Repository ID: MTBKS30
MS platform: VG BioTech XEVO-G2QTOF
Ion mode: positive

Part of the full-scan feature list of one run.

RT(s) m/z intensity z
654 510.425 1.8e2 -
654 767.489 1.7e2 1
654 509.389 1.5e2 -
654 658.509 1.5e2 -
654 501.090 1.2e2 -
654 226.178 2.8e2 -
654 279.225 2.4e2 -
654 617.430 2.0e2 -
654 600.627 1.9e2 -
654 511.264 1.9e2 -
654 465.389 1.7e2 -
654 235.134 1.7e2 -
654 460.309 1.7e2 -
654 746.559 1.6e2 -
654 591.367 1.3e2 -
654 679.433 2.7e2 -
654 241.214 2.2e2 -
654 95.084 1.9e2 -
654 415.250 1.7e2 -
654 548.371 1.5e2 -
655 299.255 3.1e2 -
655 723.469 2.7e2 -
655 377.339 2.0e2 -
655 449.111 1.9e2 -
655 655.384 1.6e2 -
655 715.202 1.6e2 -
655 173.135 1.5e2 -
655 284.333 1.4e2 -
655 221.151 1.3e2 -
655 81.069 1.3e2 -
655 417.277 1.1e2 -
655 554.458 1.1e2 -
655 465.370 3.6e2 -
655 279.233 3.5e2 -
655 299.199 2.7e2 -
655 411.217 2.0e2 -
655 422.360 1.9e2 -
655 527.439 1.6e2 -
655 111.116 1.5e2 -
655 259.205 1.4e2 -
